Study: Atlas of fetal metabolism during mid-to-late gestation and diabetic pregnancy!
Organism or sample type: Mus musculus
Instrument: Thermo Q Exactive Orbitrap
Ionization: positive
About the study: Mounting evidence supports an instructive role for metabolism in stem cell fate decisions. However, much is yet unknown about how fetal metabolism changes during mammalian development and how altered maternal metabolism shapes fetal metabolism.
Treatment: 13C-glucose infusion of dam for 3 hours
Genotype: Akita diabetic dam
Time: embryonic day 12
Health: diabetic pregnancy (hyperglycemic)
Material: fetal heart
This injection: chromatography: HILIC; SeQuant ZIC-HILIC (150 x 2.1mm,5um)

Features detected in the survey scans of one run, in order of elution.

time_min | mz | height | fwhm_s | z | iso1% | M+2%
16.70 | 206.1386 | 4.9e3 | 68 | - | - | -
16.70 | 240.9974 | 4.5e3 | 48 | - | - | -
16.70 | 161.0497 | 4.4e3 | 24 | - | - | -
16.75 | 96.9575 | 1.4e4 | 318 | - | - | -
16.75 | 450.0092 | 8.0e3 | 192 | - | - | -
16.75 | 254.0627 | 7.3e3 | 143 | - | - | -
16.75 | 233.9670 | 6.8e3 | 174 | - | - | -
16.75 | 314.0482 | 6.0e3 | 219 | - | - | -
16.75 | 216.0475 | 6.0e3 | 99 | - | - | -
16.75 | 94.0654 | 4.4e3 | 98 | - | - | -
16.81 | 141.0505 | 3.2e4 | 441 | - | - | -
16.81 | 198.0005 | 2.7e4 | 205 | - | - | -
16.81 | 297.9591 | 2.2e4 | 226 | - | - | -
16.81 | 212.0531 | 2.1e4 | 71 | - | - | -
16.81 | 173.0165 | 1.3e4 | 178 | - | - | -
16.81 | 294.0550 | 8.6e3 | 205 | - | - | -
16.81 | 304.9357 | 7.8e3 | 281 | - | - | -
16.81 | 245.0192 | 7.6e3 | 178 | - | - | -
16.81 | 118.0724 | 6.9e3 | 135 | - | - | -
16.81 | 199.9795 | 6.5e3 | 143 | - | - | -
16.81 | 203.9931 | 6.5e3 | 136 | - | - | -
16.81 | 213.1228 | 5.4e3 | 75 | - | - | -
16.81 | 240.0472 | 4.4e3 | 75 | - | - | -
16.81 | 175.1073 | 4.3e3 | 17 | - | - | -
16.81 | 323.1688 | 4.2e3 | 21 | - | - | -
16.87 | 197.0164 | 5.8e4 | 209 | - | - | -
16.87 | 250.9934 | 1.6e4 | 188 | - | - | -
16.87 | 300.1934 | 9.5e3 | 191 | - | - | -
16.87 | 180.0024 | 7.4e3 | 153 | - | - | -
16.87 | 271.0894 | 6.7e3 | 188 | - | - | -
16.87 | 253.9660 | 6.1e3 | 133 | - | - | -
16.87 | 102.0131 | 5.8e3 | 170 | - | - | -
16.87 | 304.9860 | 5.0e3 | 27 | - | - | -
16.87 | 100.0395 | 4.8e3 | 41 | - | - | -
16.92 | 212.0625 | 6.5e4 | 54 | - | - | -
16.92 | 212.1349 | 2.4e4 | 27 | - | - | -
16.92 | 269.0036 | 6.9e3 | 157 | - | - | -
16.92 | 175.9895 | 5.5e3 | 78 | - | - | -
16.92 | 88.0582 | 5.4e3 | 240 | - | - | -
16.92 | 174.0130 | 5.0e3 | 41 | - | - | -
16.92 | 342.1687 | 4.6e3 | 92 | - | - | -
16.92 | 223.9856 | 4.4e3 | 31 | - | - | -
16.92 | 421.3200 | 4.3e3 | 75 | - | - | -
16.98 | 374.9021 | 1.1e4 | 185 | - | - | -
16.98 | 260.9967 | 1.1e4 | 157 | - | - | -
17.04 | 222.9457 | 7.0e3 | 147 | - | - | -
17.04 | 143.0482 | 5.2e3 | 277 | - | - | -
17.04 | 208.1541 | 5.0e3 | 24 | - | - | -
17.04 | 181.1218 | 5.0e3 | 75 | - | - | -
17.09 | 143.0392 | 1.2e5 | 253 | - | - | -
17.09 | 212.1176 | 1.6e4 | 30 | - | - | -
17.09 | 124.0409 | 6.9e3 | 37 | - | - | -
17.09 | 162.0449 | 5.5e3 | 109 | - | - | -
17.09 | 314.1781 | 4.0e3 | 55 | - | - | -
17.09 | 198.0163 | 3.8e3 | 17 | - | - | -
17.15 | 120.0235 | 9.2e3 | 188 | - | - | -
17.15 | 156.0023 | 8.7e3 | 119 | - | - | -
17.15 | 219.9705 | 6.5e3 | 133 | - | - | -
17.15 | 118.1201 | 4.8e3 | 41 | - | - | -
17.20 | 195.9823 | 2.7e4 | 198 | - | - | -
17.20 | 156.9451 | 4.5e3 | 17 | - | - | -
17.27 | 215.9729 | 1.8e4 | 188 | - | - | -
17.27 | 300.9223 | 7.3e3 | 174 | - | - | -
17.27 | 162.0701 | 7.0e3 | 236 | - | - | -
17.27 | 118.0906 | 5.2e3 | 153 | - | - | -
17.32 | 212.1282 | 7.4e4 | 82 | - | - | -
17.32 | 119.0395 | 7.0e4 | 208 | - | - | -
17.32 | 219.9822 | 3.7e4 | 215 | - | - | -
17.32 | 340.9145 | 1.6e4 | 177 | - | - | -
17.32 | 278.9270 | 7.6e3 | 92 | - | - | -
17.32 | 140.9968 | 7.5e3 | 184 | - | - | -
17.32 | 321.9116 | 5.7e3 | 65 | - | - | -
17.32 | 384.9041 | 5.5e3 | 106 | - | - | -
17.32 | 154.0859 | 4.6e3 | 48 | - | - | -
17.37 | 178.9682 | 1.3e4 | 119 | - | - | -
17.37 | 196.9664 | 1.1e4 | 150 | - | - | -
17.37 | 195.9768 | 5.3e3 | 44 | - | - | -
17.37 | 447.3451 | 5.0e3 | 85 | - | - | -
17.37 | 171.1201 | 4.9e3 | 75 | - | - | -
17.37 | 129.0657 | 4.8e3 | 24 | - | - | -
17.37 | 323.1688 | 4.1e3 | 34 | - | - | -
17.37 | 412.0243 | 4.1e3 | 24 | - | - | -
17.43 | 260.9111 | 8.4e3 | 102 | - | - | -
17.43 | 121.9729 | 5.3e3 | 150 | - | - | -
17.43 | 143.0699 | 5.2e3 | 274 | - | - | -
17.43 | 353.2056 | 4.9e3 | 38 | - | - | -
17.43 | 272.0320 | 4.3e3 | 20 | - | - | -
17.43 | 103.1231 | 4.0e3 | 55 | - | - | -
17.49 | 212.0592 | 6.6e4 | 24 | - | - | -
17.49 | 212.1371 | 1.8e4 | 38 | - | - | -
17.49 | 126.0524 | 8.5e3 | 236 | - | - | -
17.49 | 261.9450 | 6.8e3 | 271 | - | - | -
17.49 | 395.9969 | 6.4e3 | 157 | - | - | -
17.49 | 378.8731 | 5.0e3 | 31 | - | - | -
17.49 | 168.0433 | 4.7e3 | 74 | - | - | -
17.49 | 258.9278 | 4.7e3 | 51 | - | - | -
17.49 | 144.0426 | 4.6e3 | 51 | - | - | -
17.55 | 296.9251 | 2.0e4 | 177 | - | - | -
17.55 | 300.9095 | 5.5e3 | 34 | - | - | -
17.55 | 260.8792 | 5.3e3 | 34 | - | - | -
17.55 | 240.9179 | 5.3e3 | 34 | - | - | -
17.55 | 118.0055 | 5.2e3 | 48 | - | - | -
17.55 | 207.1238 | 4.4e3 | 24 | - | - | -
17.55 | 150.0263 | 4.2e3 | 34 | - | - | -
17.60 | 120.9722 | 4.5e4 | 291 | - | - | -
17.60 | 218.8948 | 9.7e3 | 233 | - | - | -
17.60 | 214.9385 | 8.4e3 | 85 | - | - | -
17.60 | 238.8977 | 7.1e3 | 274 | - | - | -
17.60 | 208.1541 | 4.9e3 | 41 | - | - | -
17.66 | 142.0052 | 2.8e4 | 224 | - | - | -
17.66 | 262.9375 | 1.2e4 | 88 | - | - | -
17.66 | 406.8861 | 1.2e4 | 61 | - | - | -
17.66 | 198.9612 | 1.1e4 | 129 | - | - | -
17.66 | 200.9503 | 7.1e3 | 95 | - | - | -
17.66 | 281.9444 | 5.9e3 | 75 | - | - | -
17.66 | 334.0474 | 5.9e3 | 48 | - | - | -
17.66 | 406.2210 | 4.3e3 | 17 | - | - | -
17.72 | 162.9286 | 4.2e4 | 240 | - | - | -
17.72 | 203.9552 | 4.0e4 | 301 | - | - | -
17.72 | 218.9480 | 3.3e4 | 95 | - | - | -
17.72 | 136.9495 | 2.6e4 | 208 | - | - | -
17.72 | 362.8965 | 1.4e4 | 85 | - | - | -
17.72 | 280.9105 | 1.1e4 | 48 | - | - | -
17.72 | 264.9328 | 1.1e4 | 45 | - | - | -
17.72 | 306.9275 | 8.4e3 | 116 | - | - | -
17.72 | 244.9018 | 7.2e3 | 51 | - | - | -
17.72 | 255.0684 | 6.2e3 | 34 | - | - | -
17.72 | 124.0408 | 6.1e3 | 14 | - | - | -
17.72 | 159.1012 | 5.9e3 | 34 | - | - | -
17.72 | 171.0879 | 5.8e3 | 24 | - | - | -
17.72 | 78.9561 | 5.7e3 | 78 | - | - | -
17.72 | 164.9202 | 5.5e3 | 38 | - | - | -
17.72 | 384.8786 | 5.3e3 | 27 | - | - | -
17.72 | 220.9368 | 5.2e3 | 72 | - | - | -
17.72 | 146.9252 | 5.1e3 | 24 | - | - | -
17.72 | 328.8829 | 4.5e3 | 20 | - | - | -
17.78 | 186.9436 | 8.4e4 | 55 | 1 | 13 | 15
17.78 | 144.9271 | 6.7e4 | 55 | - | - | -
17.78 | 256.0581 | 5.9e4 | 311 | - | - | -
17.78 | 212.1748 | 4.0e4 | 61 | - | - | -
17.78 | 228.9502 | 2.6e4 | 58 | - | - | -
17.78 | 184.9608 | 2.1e4 | 55 | - | - | -
17.78 | 215.0757 | 1.1e4 | 441 | - | - | -
17.78 | 328.9091 | 1.1e4 | 44 | - | - | -
17.78 | 161.9983 | 6.9e3 | 281 | - | - | -
17.78 | 240.9425 | 6.8e3 | 31 | - | - | -
17.78 | 234.0892 | 5.0e3 | 37 | - | - | -
17.78 | 240.9299 | 4.7e3 | 20 | - | - | -
17.78 | 266.9215 | 4.2e3 | 34 | - | - | -
17.83 | 202.9211 | 9.4e4 | 54 | - | - | -
17.83 | 140.9711 | 7.1e4 | 54 | - | - | -
17.83 | 164.9296 | 5.8e4 | 65 | - | - | -
17.83 | 212.0119 | 4.7e4 | 51 | - | - | -
17.83 | 184.9196 | 3.1e4 | 34 | - | - | -
17.83 | 296.0504 | 2.9e4 | 44 | - | - | -
17.83 | 340.0401 | 2.1e4 | 51 | - | - | -
17.83 | 284.9194 | 1.0e4 | 55 | - | - | -
17.83 | 163.0290 | 1.0e4 | 146 | - | - | -
17.83 | 204.9222 | 9.7e3 | 41 | - | - | -
17.83 | 188.0267 | 6.9e3 | 48 | - | - | -
17.83 | 306.9138 | 6.2e3 | 17 | - | - | -
17.83 | 380.0199 | 5.8e3 | 58 | - | - | -
17.83 | 346.8815 | 5.4e3 | 24 | - | - | -
17.83 | 197.1530 | 4.9e3 | 21 | - | - | -
17.89 | 226.9357 | 6.6e4 | 41 | 1 | 12 | 17
17.89 | 268.8924 | 6.3e4 | 37 | - | - | -
17.89 | 484.8937 | 5.7e4 | 27 | - | - | -
17.89 | 206.9429 | 5.4e4 | 41 | - | - | -
17.89 | 292.9072 | 4.8e4 | 31 | 1 | 13 | 15
17.89 | 180.9635 | 3.7e4 | 37 | - | - | -
17.89 | 250.9323 | 3.2e4 | 37 | - | - | -
17.89 | 186.9114 | 2.4e4 | 37 | - | - | -
17.89 | 362.0218 | 2.1e4 | 31 | - | - | -
17.89 | 212.1145 | 1.6e4 | 54 | - | - | -
17.89 | 250.8910 | 1.6e4 | 37 | - | - | -
17.89 | 212.0775 | 1.4e4 | 54 | - | - | -
17.89 | 424.0220 | 1.2e4 | 31 | - | - | -
17.89 | 270.8934 | 7.2e3 | 24 | - | - | -
17.89 | 334.8728 | 6.8e3 | 20 | - | - | -
17.89 | 306.9015 | 6.6e3 | 27 | - | - | -
17.89 | 310.9114 | 6.6e3 | 31 | - | - | -
17.89 | 294.9219 | 5.8e3 | 31 | - | - | -
17.95 | 308.8846 | 3.4e4 | 27 | - | - | -
17.95 | 358.8786 | 3.3e4 | 24 | - | - | -
17.95 | 312.9062 | 2.8e4 | 24 | - | - | -
17.95 | 226.9036 | 2.7e4 | 31 | - | - | -
17.95 | 398.8713 | 2.5e4 | 20 | - | - | -
17.95 | 374.8560 | 2.3e4 | 27 | - | - | -
17.95 | 464.8430 | 2.1e4 | 20 | - | - | -
17.95 | 356.8960 | 1.9e4 | 20 | - | - | -
17.95 | 266.8961 | 1.8e4 | 20 | - | - | -
17.95 | 414.8483 | 1.6e4 | 20 | - | - | -
17.95 | 286.9273 | 1.5e4 | 24 | - | - | -
17.95 | 402.0143 | 1.5e4 | 34 | - | - | -
17.95 | 546.7913 | 1.0e4 | 17 | - | - | -
17.95 | 312.8910 | 9.0e3 | 31 | - | - | -
17.95 | 212.1205 | 8.2e3 | 31 | - | - | -
17.95 | 290.8831 | 7.9e3 | 21 | - | - | -
17.95 | 422.8640 | 7.1e3 | 92 | - | - | -
17.95 | 118.1202 | 4.9e3 | 21 | - | - | -
